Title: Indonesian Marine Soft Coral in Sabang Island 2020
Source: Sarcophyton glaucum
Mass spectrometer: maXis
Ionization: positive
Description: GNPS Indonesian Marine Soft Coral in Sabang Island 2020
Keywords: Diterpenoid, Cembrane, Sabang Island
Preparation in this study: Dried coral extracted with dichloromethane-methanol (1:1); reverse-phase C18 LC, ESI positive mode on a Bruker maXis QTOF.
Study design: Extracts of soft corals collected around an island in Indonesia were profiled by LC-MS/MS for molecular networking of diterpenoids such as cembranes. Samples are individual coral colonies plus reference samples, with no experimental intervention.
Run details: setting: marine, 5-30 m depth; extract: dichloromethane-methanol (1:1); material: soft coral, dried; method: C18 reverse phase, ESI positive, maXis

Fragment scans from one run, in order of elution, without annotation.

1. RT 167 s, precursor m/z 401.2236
mz = [401.2229, 399.2064, 343.2134, 342.2048, 341.1993, 147.0963, 133.9486, 131.0622, 119.0602, 115.9361];
intensity = [100, 6, 13, 7, 42, 11, 7, 6, 6, 7];

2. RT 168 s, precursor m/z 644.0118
mz = [644.0079, 602.0228, 344.2203, 343.2165, 341.2002, 340.1948, 339.1850, 328.2217, 327.2201, 325.2054];
intensity = [26, 16, 10, 28, 58, 13, 47, 25, 100, 23];

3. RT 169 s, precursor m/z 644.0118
mz = [644.0069, 602.0210, 343.2162, 342.2001, 341.1988, 340.1840, 339.1859, 328.2204, 327.2188, 325.2025];
intensity = [13, 11, 22, 11, 42, 8, 38, 22, 100, 28];

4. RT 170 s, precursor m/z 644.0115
mz = [644.0074, 602.0179, 343.2180, 341.1992, 340.1873, 339.1847, 328.2240, 327.2199, 325.2046, 188.9041];
intensity = [19, 18, 18, 44, 12, 44, 22, 100, 25, 7];

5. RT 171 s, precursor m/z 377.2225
mz = [377.2232, 375.2074, 169.0836, 161.0778, 159.0955, 145.0789, 133.0779, 121.0772, 119.0616, 107.0585];
intensity = [100, 11, 5, 5, 5, 7, 5, 6, 5, 7];

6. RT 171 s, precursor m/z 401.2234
mz = [401.2214, 399.2093, 343.2141, 341.1982, 339.1878, 185.1192, 133.0801, 125.0722, 115.9363, 107.0588];
intensity = [100, 35, 22, 54, 20, 13, 16, 52, 13, 13];

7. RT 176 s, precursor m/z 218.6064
mz = [165.0481, 156.0415, 153.0709, 149.1119, 147.0352, 139.0301, 133.0788, 130.0242, 121.0188, 119.0617];
intensity = [96, 100, 45, 19, 45, 24, 25, 46, 22, 21];

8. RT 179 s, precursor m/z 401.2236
mz = [401.2233, 343.2148, 342.2025, 341.2001, 145.0788, 133.0777, 121.0771, 119.0602, 107.0588, 105.0434];
intensity = [97, 23, 17, 100, 16, 13, 12, 16, 14, 12];

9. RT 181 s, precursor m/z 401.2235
mz = [401.2226, 343.2139, 342.2028, 341.1995, 159.0964, 145.0781, 131.0619, 119.0604, 105.0440, 93.0433];
intensity = [100, 9, 9, 59, 6, 6, 5, 6, 6, 6];

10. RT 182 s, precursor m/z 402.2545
mz = [402.2552, 400.2095, 369.1628, 365.1952, 344.2188, 343.2141, 342.2043, 341.1974, 133.0785, 121.0768];
intensity = [100, 1, 1, 1, 1, 3, 4, 7, 1, 1];

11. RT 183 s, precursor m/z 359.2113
mz = [359.2113, 357.1959, 340.2055, 159.0976, 145.0798, 133.0794, 121.0766, 119.0614, 107.0589, 105.0443];
intensity = [100, 2, 2, 2, 2, 3, 2, 2, 2, 2];

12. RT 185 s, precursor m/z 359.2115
mz = [359.2112, 357.1964, 340.2079, 198.0911, 189.0850, 156.0405, 147.0948, 133.0791, 119.0603, 107.0597];
intensity = [100, 3, 4, 3, 4, 3, 3, 3, 4, 2];

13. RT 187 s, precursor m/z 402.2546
mz = [402.2548, 365.1968, 361.2256, 359.2111, 343.2128, 342.2020, 341.1981, 323.1864, 147.0961, 105.0433];
intensity = [100, 1, 1, 2, 2, 2, 6, 1, 1, 1];

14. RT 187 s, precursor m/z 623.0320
mz = [623.0317, 558.0153, 541.0079, 540.0045, 477.9862, 475.9893, 455.9834, 415.9666, 413.9706, 393.9639];
intensity = [100, 22, 8, 73, 28, 16, 13, 8, 10, 16];

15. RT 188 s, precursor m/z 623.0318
mz = [623.0314, 558.0151, 541.0063, 540.0040, 477.9849, 475.9900, 455.9823, 415.9684, 413.9704, 393.9632];
intensity = [100, 23, 9, 75, 29, 16, 14, 10, 10, 15];

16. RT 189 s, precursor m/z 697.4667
mz = [362.2304, 361.2266, 360.2147, 359.2115];
intensity = [19, 81, 24, 100];

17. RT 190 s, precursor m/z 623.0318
mz = [623.0320, 558.0156, 541.0073, 540.0039, 477.9855, 475.9900, 455.9830, 415.9673, 413.9720, 393.9642];
intensity = [100, 23, 9, 73, 30, 17, 14, 10, 9, 16];

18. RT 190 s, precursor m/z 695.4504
mz = [362.2297, 361.2269, 360.2144, 359.2114, 358.2092, 357.1957];
intensity = [11, 85, 21, 100, 5, 10];

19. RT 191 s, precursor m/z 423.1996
mz = [423.1978, 421.2510, 395.2029, 377.1920, 375.1734, 361.2257, 359.1801, 311.1436, 209.0674, 156.0784];
intensity = [100, 56, 27, 55, 18, 70, 35, 19, 16, 18];

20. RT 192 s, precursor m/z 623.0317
mz = [623.0312, 558.0145, 540.0041, 477.9861, 475.9895, 455.9833, 415.9661, 413.9716, 393.9636, 331.9432];
intensity = [100, 26, 81, 29, 17, 15, 11, 12, 15, 9];

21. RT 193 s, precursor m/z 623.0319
mz = [623.0308, 558.0154, 541.0068, 540.0042, 477.9861, 475.9897, 455.9825, 415.9660, 413.9702, 393.9635];
intensity = [100, 26, 9, 81, 30, 16, 14, 11, 9, 17];

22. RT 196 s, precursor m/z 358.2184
mz = [356.1816, 349.2115, 340.2076, 331.2018, 198.0917, 147.0950, 145.0795, 133.0774, 121.0753, 107.0591];
intensity = [82, 100, 71, 52, 57, 63, 73, 54, 48, 48];

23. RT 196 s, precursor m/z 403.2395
mz = [403.2391, 401.2231, 344.2190, 343.2156, 341.2007, 119.0609, 110.0353];
intensity = [100, 5, 6, 38, 3, 2, 2];

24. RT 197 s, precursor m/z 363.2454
mz = [173.1131, 159.0961, 157.0803, 145.0795, 133.0782, 121.0771, 119.0608, 107.0596, 105.0438, 93.0423];
intensity = [57, 87, 56, 83, 73, 100, 74, 70, 63, 89];

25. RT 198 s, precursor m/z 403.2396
mz = [403.2395, 401.2234, 344.2201, 343.2155, 342.2034, 341.1993, 147.0956, 119.0612, 107.0601, 93.0426];
intensity = [100, 41, 7, 37, 12, 45, 3, 3, 3, 3];

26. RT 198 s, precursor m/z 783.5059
mz = [404.2427, 403.2393, 402.2301, 401.2235, 343.2171, 341.1993];
intensity = [20, 89, 34, 100, 4, 10];

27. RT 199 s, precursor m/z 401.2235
mz = [401.2233, 343.2143, 342.2035, 341.1998, 147.0948, 145.0780, 133.0779, 107.0599, 93.0423];
intensity = [92, 14, 20, 100, 4, 5, 5, 5, 5];

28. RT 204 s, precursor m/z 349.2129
mz = [341.1705, 340.2064, 198.0922, 189.0847, 159.0964, 147.0938, 133.0781, 119.0626, 107.0593, 105.0445];
intensity = [71, 70, 72, 95, 71, 66, 100, 76, 72, 93];

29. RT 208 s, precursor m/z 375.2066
mz = [375.2075, 373.1913, 357.1947, 314.1694, 313.1671, 230.1106, 192.1567, 161.0365, 149.0353, 147.0560];
intensity = [100, 24, 27, 24, 86, 32, 40, 53, 70, 72];

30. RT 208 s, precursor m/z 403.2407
mz = [403.2401, 401.2232, 344.2196, 343.2164, 341.1989, 147.0956, 135.0941, 133.0765, 119.0623, 105.0438];
intensity = [100, 9, 6, 37, 5, 3, 2, 2, 3, 2];

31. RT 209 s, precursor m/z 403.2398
mz = [403.2396, 401.2232, 344.2188, 343.2156, 342.2030, 341.1997, 159.0956, 147.0948, 133.0787, 121.0763];
intensity = [100, 17, 9, 36, 3, 13, 3, 3, 5, 3];

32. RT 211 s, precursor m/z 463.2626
mz = [463.2625, 461.2464, 423.1992, 405.1883, 404.2430, 403.2391, 401.2240, 385.2270, 344.2200, 343.2155];
intensity = [100, 8, 4, 3, 18, 69, 10, 4, 6, 22];

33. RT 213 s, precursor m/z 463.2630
mz = [463.2613, 461.2441, 419.2085, 405.1872, 404.2402, 403.2382, 401.2235, 359.1812, 343.2125, 341.1964];
intensity = [100, 44, 19, 19, 32, 86, 52, 30, 25, 20];

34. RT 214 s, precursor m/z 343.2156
mz = [343.2152, 341.2019, 157.0810, 147.0948, 145.0803, 131.0628, 121.0760, 119.0612, 107.0591, 93.0418];
intensity = [100, 8, 7, 7, 6, 6, 6, 9, 13, 8];

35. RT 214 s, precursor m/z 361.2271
mz = [361.2277, 359.2105, 159.0962, 147.0949, 145.0798, 133.0788, 131.0626, 119.0610, 107.0596, 105.0436];
intensity = [100, 35, 18, 23, 16, 18, 15, 18, 20, 15];

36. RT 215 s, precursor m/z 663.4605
mz = [622.0275, 362.2318, 361.2257, 359.2100, 357.1969, 345.2296, 344.2199, 343.2159, 341.2025, 327.2188];
intensity = [4, 5, 23, 7, 7, 14, 27, 100, 15, 7];

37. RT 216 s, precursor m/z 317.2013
mz = [159.0961, 157.0808, 147.0955, 145.0796, 133.0775, 119.0615, 107.0595, 105.0436, 95.0583, 93.0424];
intensity = [72, 56, 74, 80, 81, 90, 100, 66, 53, 56];

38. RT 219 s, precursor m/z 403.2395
mz = [403.2397, 401.2238, 385.2276, 359.1816, 344.2193, 343.2159, 342.2028, 341.1995, 147.0948, 119.0617];
intensity = [100, 30, 2, 2, 7, 35, 3, 13, 2, 2];

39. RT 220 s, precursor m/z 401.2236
mz = [401.2230, 344.2171, 343.2162, 342.2029, 341.1998, 147.0953, 119.0615];
intensity = [100, 3, 27, 9, 46, 3, 2];

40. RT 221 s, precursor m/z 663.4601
mz = [361.2298, 345.2303, 344.2193, 343.2155, 341.1998];
intensity = [4, 13, 24, 100, 10];

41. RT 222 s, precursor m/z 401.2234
mz = [401.2231, 399.2072, 343.2152, 342.2040, 341.2002, 147.0952, 119.0604];
intensity = [100, 2, 15, 7, 49, 3, 2];

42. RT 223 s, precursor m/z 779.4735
mz = [404.2425, 403.2380, 402.2273, 401.2237, 341.2004];
intensity = [5, 24, 25, 100, 5];

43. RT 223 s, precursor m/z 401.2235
mz = [401.2227, 399.2076, 344.2186, 343.2140, 342.2034, 341.1993, 147.0949, 107.0602, 105.0434, 93.0427];
intensity = [100, 3, 4, 18, 8, 40, 3, 2, 2, 2];

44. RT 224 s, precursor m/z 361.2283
mz = [361.2270, 359.2113, 159.0956, 147.0952, 145.0792, 133.0778, 121.0770, 119.0606, 107.0595, 93.0422];
intensity = [100, 44, 26, 35, 33, 34, 29, 34, 31, 26];

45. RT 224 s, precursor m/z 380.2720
mz = [159.0958, 151.0905, 149.1108, 147.0954, 135.0936, 133.0780, 121.0769, 119.0613, 107.0595, 105.0439];
intensity = [86, 54, 49, 100, 48, 100, 83, 63, 75, 46];

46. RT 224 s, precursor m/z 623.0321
mz = [623.0316, 558.0160, 541.0056, 540.0040, 477.9859, 475.9903, 455.9831, 415.9682, 413.9716, 393.9641];
intensity = [100, 24, 9, 76, 29, 15, 15, 9, 10, 16];

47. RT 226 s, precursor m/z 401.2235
mz = [401.2230, 344.2193, 343.2147, 342.2032, 341.1999, 147.0948, 119.0608, 107.0595];
intensity = [90, 4, 37, 20, 100, 4, 4, 5];

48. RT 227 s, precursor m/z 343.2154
mz = [343.2152, 341.1712, 322.6977, 145.0791, 133.0785, 119.0615, 107.0594, 105.0440, 93.0423, 81.0405];
intensity = [100, 4, 5, 5, 6, 8, 7, 5, 5, 6];

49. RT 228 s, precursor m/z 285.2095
mz = [173.1139, 171.0979, 159.0967, 157.0811, 145.0794, 133.0778, 121.0768, 119.0615, 107.0594, 105.0437];
intensity = [78, 78, 100, 62, 80, 87, 58, 86, 87, 76];

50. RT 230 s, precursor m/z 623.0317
mz = [623.0316, 558.0145, 541.0069, 540.0042, 477.9863, 475.9889, 455.9827, 415.9667, 413.9699, 393.9633];
intensity = [100, 27, 9, 78, 32, 17, 15, 11, 12, 16];

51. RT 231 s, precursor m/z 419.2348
mz = [419.2344, 361.2216, 360.2153, 359.2115, 315.2192];
intensity = [100, 2, 7, 36, 4];

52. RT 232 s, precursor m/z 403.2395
mz = [403.2401, 401.2239, 344.2190, 343.2151, 342.2036, 341.1992, 159.0958, 147.0958, 133.0780, 107.0601];
intensity = [100, 32, 10, 48, 6, 22, 4, 6, 5, 4];

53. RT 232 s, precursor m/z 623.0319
mz = [623.0316, 558.0154, 541.0080, 540.0042, 477.9858, 475.9896, 455.9830, 415.9670, 413.9705, 393.9639];
intensity = [100, 23, 9, 74, 28, 16, 13, 10, 9, 16];

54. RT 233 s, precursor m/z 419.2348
mz = [419.2343, 417.2191, 361.2238, 360.2162, 359.2115, 357.2000, 315.2198, 157.0803, 147.0951, 145.0786];
intensity = [100, 5, 3, 8, 38, 2, 4, 2, 2, 3];

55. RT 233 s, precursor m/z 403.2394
mz = [403.2399, 401.2237, 344.2198, 343.2152, 342.2036, 341.1990, 147.0950, 145.0793, 119.0611, 107.0588];
intensity = [65, 100, 8, 47, 12, 64, 5, 6, 6, 5];

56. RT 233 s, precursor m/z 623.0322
mz = [623.0320, 558.0159, 541.0070, 540.0047, 477.9857, 475.9910, 455.9841, 415.9671, 413.9722, 393.9639];
intensity = [100, 26, 7, 79, 29, 16, 14, 10, 8, 15];

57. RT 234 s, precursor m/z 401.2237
mz = [401.2232, 343.2139, 342.2035, 341.1999];
intensity = [89, 12, 21, 100];

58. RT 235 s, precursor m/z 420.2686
mz = [361.2251, 360.2137, 359.2112, 159.0961, 157.0810, 147.0948, 145.0783, 133.0784, 131.0616, 119.0610];
intensity = [8, 23, 100, 9, 9, 9, 7, 11, 7, 11];

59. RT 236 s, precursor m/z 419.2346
mz = [419.2346, 417.2174, 401.2249, 361.2221, 360.2143, 359.2119, 341.1996];
intensity = [100, 2, 1, 2, 6, 28, 2];

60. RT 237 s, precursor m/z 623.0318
mz = [623.0321, 558.0159, 540.0045, 477.9859, 475.9908, 455.9836, 415.9673, 413.9705, 393.9649, 331.9454];
intensity = [100, 28, 81, 29, 18, 14, 10, 10, 17, 9];
